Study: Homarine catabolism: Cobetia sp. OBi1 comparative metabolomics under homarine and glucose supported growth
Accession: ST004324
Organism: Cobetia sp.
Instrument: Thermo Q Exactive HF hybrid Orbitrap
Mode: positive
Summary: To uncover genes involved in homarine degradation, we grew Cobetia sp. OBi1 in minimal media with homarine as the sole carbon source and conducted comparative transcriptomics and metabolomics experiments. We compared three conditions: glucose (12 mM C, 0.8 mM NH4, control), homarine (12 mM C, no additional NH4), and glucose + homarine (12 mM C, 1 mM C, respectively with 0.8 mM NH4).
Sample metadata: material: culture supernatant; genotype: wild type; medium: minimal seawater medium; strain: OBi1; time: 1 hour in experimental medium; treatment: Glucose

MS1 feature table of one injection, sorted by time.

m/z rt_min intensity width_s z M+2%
260.186 1.74 9.6e4 16 - -
208.155 1.74 8.1e4 7 - -
169.123 1.74 7.8e4 14 - -
268.212 1.74 7.7e4 9 - -
183.138 1.74 6.8e4 10 - -
151.112 1.74 6.4e4 32 - -
227.164 1.74 6.1e4 17 - -
284.222 1.74 5.2e4 8 - -
216.096 1.74 3.7e4 19 - -
475.298 1.74 3.6e4 24 - -
133.064 1.74 3.5e4 55 - -
178.087 1.74 3.4e4 4 - -
231.102 1.74 3.1e4 6 - -
155.107 1.76 1.2e5 10 - -
130.123 1.76 1.1e5 9 - -
212.074 1.76 1.1e5 24 - -
191.128 1.76 1.1e5 16 - -
210.186 1.76 8.8e4 9 - -
238.123 1.76 8.4e4 13 - -
105.045 1.76 8.1e4 58 - -
292.212 1.76 6.4e4 5 - -
173.165 1.76 5.8e4 6 - -
89.072 1.76 5.8e4 16 - -
236.128 1.76 5.5e4 25 - -
262.144 1.76 5.2e4 30 - -
207.138 1.76 4.5e4 20 - -
290.233 1.76 4.2e4 9 - -
230.118 1.76 3.8e4 6 - -
206.139 1.76 3.7e4 5 - -
296.186 1.76 3.5e4 19 - -
229.203 1.78 1.3e5 6 - -
164.107 1.78 6.8e4 10 - -
223.116 1.78 6.4e4 11 - -
137.096 1.78 5.5e4 28 - -
179.107 1.78 5.2e4 20 - -
265.165 1.78 4.6e4 6 - -
260.150 1.78 4.6e4 22 - -
476.306 1.78 4.5e4 8 - -
72.045 1.78 4.3e4 6 - -
186.197 1.78 3.1e4 10 - -
237.170 1.79 1.4e5 6 - -
208.133 1.79 1.2e5 19 - -
226.144 1.79 8.5e4 38 - -
275.142 1.79 8.4e4 7 - -
220.133 1.79 8.3e4 28 - -
222.113 1.79 8.3e4 18 - -
131.107 1.79 6.4e4 10 - -
169.134 1.79 6.0e4 23 - -
172.146 1.79 5.8e4 6 - -
240.160 1.79 5.6e4 37 - -
266.139 1.79 5.3e4 13 - -
281.196 1.79 4.4e4 5 - -
199.049 1.79 4.4e4 90 - -
290.196 1.79 4.4e4 30 - -
195.122 1.79 4.3e4 13 - -
224.165 1.79 3.7e4 17 - -
371.093 1.79 3.5e4 7 - -
306.170 1.79 3.3e4 6 - -
230.085 1.81 9.2e4 7 - -
166.144 1.81 9.1e4 7 - -
241.228 1.81 8.8e4 10 - -
288.228 1.81 6.1e4 6 - -
238.144 1.81 4.9e4 40 - -
161.096 1.81 4.7e4 125 - -
284.206 1.81 4.5e4 7 - -
243.207 1.81 4.4e4 17 - -
252.160 1.81 4.4e4 27 - -
179.118 1.81 4.3e4 8 - -
133.101 1.81 4.3e4 28 - -
217.191 1.81 4.2e4 10 - -
218.118 1.81 4.0e4 13 - -
136.112 1.81 3.9e4 4 - -
101.080 1.81 2.7e4 10 - -
246.170 1.82 1.4e5 14 - -
213.160 1.82 1.3e5 12 - -
150.092 1.82 8.8e4 15 - -
166.159 1.82 6.3e4 5 - -
179.128 1.82 5.6e4 5 - -
190.123 1.82 5.4e4 17 - -
312.229 1.82 4.0e4 26 - -
123.081 1.84 1.3e5 39 - -
379.332 1.84 1.2e5 7 1 -
196.118 1.84 8.7e4 4 - -
166.123 1.84 8.3e4 17 - -
229.228 1.84 8.2e4 10 - -
316.155 1.84 7.0e4 10 - -
213.149 1.84 6.3e4 21 - -
243.100 1.84 6.1e4 4 - -
204.139 1.84 6.0e4 16 - -
234.113 1.84 5.4e4 14 - -
229.068 1.84 5.0e4 6 - -
267.180 1.84 5.0e4 9 - -
119.086 1.84 4.9e4 33 - -
256.264 1.84 4.6e4 99 - -
215.128 1.84 4.0e4 10 - -
240.123 1.84 3.2e4 4 - -
435.090 1.85 1.4e5 4 - -
432.281 1.85 1.3e5 9 - -
218.049 1.85 1.2e5 4 - -
242.223 1.85 1.2e5 9 - -
317.128 1.85 1.1e5 8 - -
236.107 1.85 1.0e5 7 - -
235.075 1.85 9.9e4 5 - -
452.116 1.85 9.8e4 4 - -
141.091 1.85 8.6e4 6 - -
271.097 1.85 8.3e4 8 - -
218.139 1.85 7.4e4 13 - -
240.104 1.85 6.9e4 15 - -
201.091 1.85 6.4e4 8 - -
300.169 1.85 5.9e4 8 - -
148.112 1.85 5.9e4 30 - -
179.092 1.85 5.6e4 4 - -
201.113 1.85 5.4e4 9 - -
136.087 1.85 5.2e4 30 - -
264.160 1.85 4.7e4 31 - -
125.091 1.85 4.4e4 105 - -
252.102 1.85 4.3e4 7 - -
93.070 1.85 4.2e4 31 - -
286.157 1.85 4.1e4 7 - -
254.139 1.85 3.9e4 21 - -
126.103 1.85 3.0e4 9 - -
449.337 1.85 3.0e4 4 - -
238.180 1.87 1.3e5 13 - -
145.134 1.87 1.1e5 6 - -
223.154 1.87 9.9e4 8 - -
520.356 1.87 9.9e4 14 - -
536.210 1.87 8.8e4 6 - -
218.175 1.87 7.8e4 9 - -
291.137 1.87 7.4e4 5 - -
276.217 1.87 5.2e4 13 - -
304.212 1.87 5.1e4 19 - -
227.459 1.87 4.4e4 6 - -
250.144 1.87 4.2e4 20 - -
183.150 1.87 4.1e4 7 - -
202.087 1.87 3.8e4 16 - -
176.107 1.88 1.3e5 11 - -
270.113 1.88 1.2e5 10 - -
187.076 1.88 1.2e5 9 - -
196.134 1.88 8.1e4 18 - -
165.103 1.88 7.8e4 26 - -
464.374 1.88 5.4e4 33 - -
244.986 1.88 5.2e4 5 - -
279.159 1.88 3.4e4 7 - -
254.118 1.90 8.6e4 14 - -
210.149 1.90 7.8e4 13 - -
236.038 1.90 7.8e4 6 - -
237.196 1.90 7.6e4 16 - -
158.097 1.90 6.6e4 21 - -
159.113 1.90 4.5e4 7 - -
140.082 1.90 3.5e4 16 - -
165.114 1.91 1.4e5 31 - -
134.090 1.91 1.2e5 10 - -
162.092 1.91 1.2e5 10 - -
95.086 1.91 1.2e5 35 - -
339.182 1.91 6.3e4 38 - -
134.097 1.91 5.0e4 12 - -
327.202 1.91 4.7e4 4 - -
296.186 1.91 3.8e4 9 - -
122.060 1.91 3.8e4 12 - -
118.123 1.91 3.3e4 6 - -
229.032 1.93 1.4e5 9 - -
290.269 1.93 8.3e4 129 - -
439.121 1.93 5.1e4 8 - -
110.097 1.93 4.4e4 35 - -
253.165 1.93 4.3e4 6 - -
347.181 1.93 4.2e4 10 - -
144.081 1.93 4.2e4 22 - -
188.107 1.93 3.7e4 20 - -
174.149 1.94 7.9e4 12 - -
121.029 1.94 7.0e4 7 - -
133.084 1.94 4.8e4 11 - -
301.178 1.94 4.4e4 9 - -
348.249 1.94 3.9e4 6 - -
292.154 1.94 3.4e4 5 - -
127.076 1.94 3.1e4 9 - -
125.060 1.96 1.3e5 7 - -
187.144 1.96 1.3e5 10 - -
347.243 1.96 9.1e4 8 - -
298.157 1.96 8.0e4 10 - -
206.118 1.96 6.1e4 21 - -
273.254 1.96 4.5e4 22 - -
153.128 1.96 4.4e4 5 - -
299.162 1.96 4.2e4 15 - -
150.085 1.96 3.6e4 8 - -
167.118 1.96 3.2e4 12 - -
215.102 1.97 1.3e5 6 - -
170.154 1.97 1.2e5 13 - -
208.097 1.97 8.3e4 25 - -
209.139 1.97 8.3e4 7 - -
124.112 1.97 7.5e4 9 - -
180.139 1.97 5.1e4 20 - -
241.060 1.97 4.4e4 25 - -
375.157 1.97 3.7e4 10 - -
179.128 1.99 1.1e5 9 - -
192.160 1.99 7.1e4 8 - -
152.144 1.99 6.8e4 7 - -
274.213 1.99 5.9e4 5 - -
397.166 1.99 5.7e4 27 - -
168.066 1.99 3.8e4 5 - -
135.077 1.99 3.5e4 9 - -
154.123 2.00 1.2e5 24 - -
107.086 2.00 1.1e5 9 - -
149.096 2.00 6.5e4 25 - -
109.065 2.00 6.1e4 28 - -
222.092 2.00 5.5e4 7 - -
135.117 2.00 4.8e4 9 - -
130.065 2.00 4.7e4 13 - -
342.107 2.00 4.1e4 14 - -
285.181 2.00 3.7e4 10 - -
126.078 2.00 3.1e4 5 - -
313.996 2.00 3.0e4 12 - -
304.176 2.00 2.4e4 5 - -
148.076 2.02 1.2e5 11 - -
200.071 2.02 8.3e4 12 - -
284.207 2.02 5.2e4 6 - -
112.095 2.02 5.1e4 81 - -
199.144 2.02 4.0e4 23 - -
84.045 2.02 3.0e4 5 - -
214.050 2.03 1.2e5 8 - -
180.066 2.03 1.1e5 7 - -
151.092 2.03 1.1e5 6 - -
271.097 2.03 6.9e4 6 - -
85.065 2.03 6.6e4 10 - -
177.102 2.03 5.9e4 11 - -
340.268 2.03 4.1e4 18 - -
402.234 2.03 3.8e4 7 - -
384.403 2.03 2.3e4 6 - -
303.228 2.05 7.9e4 14 - -
131.163 2.05 6.5e4 219 - -
192.102 2.05 5.9e4 36 - -
220.155 2.05 5.4e4 9 - -
275.117 2.05 4.2e4 6 - -
212.212 2.05 2.8e4 8 - -
115.087 2.05 2.7e4 5 - -
111.044 2.07 1.1e5 6 - -
153.102 2.07 6.4e4 24 - -
316.155 2.07 4.7e4 5 - -
134.072 2.07 4.6e4 29 - -
264.181 2.07 3.4e4 5 - -
133.064 2.07 3.3e4 14 - -
332.186 2.07 2.9e4 9 - -
95.050 2.08 7.9e4 33 - -
141.102 2.08 7.5e4 9 - -
226.087 2.08 6.7e4 15 - -
188.071 2.10 8.7e4 15 - -
240.104 2.10 4.9e4 8 - -
127.021 2.10 4.7e4 5 - -
453.344 2.10 4.1e4 8 - -
179.118 2.10 3.9e4 7 - -
286.213 2.10 3.9e4 24 - -
245.096 2.10 3.4e4 12 - -
101.073 2.10 3.2e4 4 - -
224.100 2.10 3.2e4 14 - -
343.296 2.11 1.2e5 23 - -
159.149 2.11 1.0e5 11 - -
169.086 2.11 9.2e4 9 - -
144.066 2.11 8.7e4 5 - -
297.254 2.11 5.3e4 5 - -
182.139 2.11 5.1e4 4 - -
252.181 2.11 5.0e4 4 - -
157.076 2.11 4.3e4 10 - -
137.108 2.11 4.1e4 14 - -
227.212 2.11 4.0e4 5 - -
312.195 2.11 3.8e4 9 - -
65.027 2.11 3.8e4 4 - -
326.175 2.11 3.8e4 6 - -
187.087 2.11 3.7e4 9 - -
263.084 2.11 3.3e4 8 - -
396.395 2.11 3.3e4 8 - -
186.197 2.11 3.1e4 6 - -
209.129 2.11 2.3e4 5 - -
177.113 2.13 8.2e4 7 - -
160.133 2.13 7.0e4 15 - -
285.201 2.13 6.8e4 16 - -
113.777 2.13 6.6e4 5 - -
114.408 2.13 5.1e4 4 - -
227.450 2.13 4.7e4 17 - -
225.160 2.13 4.7e4 15 - -
230.093 2.13 3.6e4 9 - -
327.207 2.13 3.3e4 7 - -
382.130 2.14 1.4e5 19 - -
451.426 2.14 1.2e5 5 1 -
122.024 2.14 1.2e5 5 - -
272.970 2.14 9.9e4 119 - -
86.097 2.14 9.4e4 6 - -
352.190 2.14 5.4e4 5 - -
315.158 2.14 5.0e4 4 - -
216.113 2.14 4.8e4 125 - -
383.114 2.14 4.6e4 14 - -
215.088 2.14 4.6e4 5 - -
185.129 2.14 3.7e4 8 - -
116.127 2.14 2.7e4 8 - -
79.055 2.14 2.3e4 5 - -
133.086 2.16 1.0e5 7 - -
123.092 2.16 8.6e4 300 - -
123.056 2.16 7.8e4 13 - -
129.066 2.16 6.3e4 7 - -
151.076 2.16 6.2e4 13 - -
148.087 2.16 5.5e4 19 - -
201.160 2.16 5.4e4 6 - -
122.060 2.16 5.3e4 11 - -
150.103 2.16 5.2e4 13 - -
163.087 2.16 4.6e4 10 - -
242.105 2.16 4.4e4 13 - -
402.213 2.16 4.3e4 6 - -
113.060 2.16 4.0e4 16 - -
340.084 2.16 3.8e4 14 - -
388.212 2.16 3.8e4 16 - -
101.108 2.16 3.8e4 14 - -
275.278 2.16 3.4e4 8 - -
183.150 2.17 1.1e5 9 - -
200.092 2.17 7.9e4 10 - -
145.076 2.17 3.7e4 4 - -
160.076 2.19 9.0e4 14 - -
121.102 2.19 5.6e4 9 - -
181.026 2.20 1.1e5 5 - -
328.165 2.20 1.1e5 5 - -
252.144 2.20 8.3e4 5 - -
235.118 2.20 5.7e4 4 - -
240.143 2.20 5.4e4 37 - -
193.098 2.20 4.1e4 4 - -
138.103 2.20 3.8e4 23 - -
200.107 2.22 1.1e5 5 - -
146.118 2.22 8.2e4 9 - -
129.103 2.22 6.3e4 10 - -
439.121 2.22 6.1e4 4 - -
401.124 2.22 5.4e4 5 - -
131.061 2.22 4.9e4 4 - -
133.076 2.22 4.5e4 10 - -
358.236 2.23 1.3e5 5 - -
194.081 2.23 1.3e5 5 - -
372.238 2.23 1.3e5 4 - -
224.129 2.23 1.2e5 5 - -
260.186 2.23 1.1e5 5 - -
182.118 2.23 1.1e5 31 - -
178.087 2.23 1.1e5 7 - -
99.045 2.23 1.1e5 4 - -
228.160 2.23 1.1e5 5 - -
242.175 2.23 1.0e5 5 - -
136.100 2.23 1.0e5 5 - -
103.087 2.23 9.1e4 12 - -
346.175 2.23 8.1e4 6 - -
387.274 2.23 7.3e4 4 - -
140.071 2.23 7.2e4 13 - -
120.056 2.23 6.9e4 6 - -
155.070 2.23 6.9e4 5 - -
456.148 2.23 6.6e4 4 - -
173.118 2.23 6.3e4 5 - -
216.066 2.23 6.0e4 5 - -
147.092 2.23 6.0e4 5 - -
204.124 2.23 5.9e4 15 - -
127.076 2.23 5.2e4 7 - -
120.081 2.23 5.0e4 4 - -
166.050 2.23 4.9e4 19 - -
252.123 2.23 3.8e4 18 - -
264.181 2.23 3.7e4 6 - -
358.130 2.23 3.6e4 15 - -
171.102 2.25 1.4e5 4 - -
91.055 2.25 1.4e5 7 - -
134.091 2.25 1.4e5 5 - -
135.081 2.25 1.3e5 4 - -
217.118 2.25 1.3e5 4 - -
228.123 2.25 1.2e5 5 - -
180.066 2.25 1.2e5 6 - -
305.244 2.25 1.1e5 5 - -
290.139 2.25 1.1e5 5 - -
230.139 2.25 1.1e5 7 - -
217.155 2.25 1.1e5 4 - -
244.155 2.25 1.0e5 7 - -
220.097 2.25 1.0e5 3 - -
134.060 2.25 1.0e5 5 - -
212.128 2.25 9.8e4 5 - -
242.139 2.25 9.7e4 7 - -
141.102 2.25 9.0e4 5 - -
246.170 2.25 8.9e4 5 - -
227.139 2.25 8.8e4 5 - -
256.155 2.25 8.8e4 8 - -
166.098 2.25 8.6e4 32 - -
150.055 2.25 8.4e4 5 - -
223.108 2.25 8.1e4 5 - -
164.071 2.25 8.1e4 5 - -
238.108 2.25 8.0e4 5 - -
218.175 2.25 7.9e4 6 - -
224.165 2.25 7.9e4 7 - -
170.081 2.25 7.8e4 8 - -
231.134 2.25 7.7e4 4 - -
276.181 2.25 7.7e4 5 - -
153.066 2.25 7.4e4 7 - -
262.165 2.25 7.4e4 4 - -
225.123 2.25 7.3e4 5 - -
169.102 2.25 7.2e4 4 - -
106.066 2.25 6.5e4 24 - -
189.124 2.25 6.5e4 5 - -
240.123 2.25 6.4e4 5 - -
211.108 2.25 6.4e4 6 - -
226.108 2.25 6.2e4 11 - -
209.129 2.25 5.5e4 4 - -
316.212 2.25 5.3e4 5 - -
245.150 2.25 5.3e4 7 - -
149.071 2.25 5.2e4 5 - -
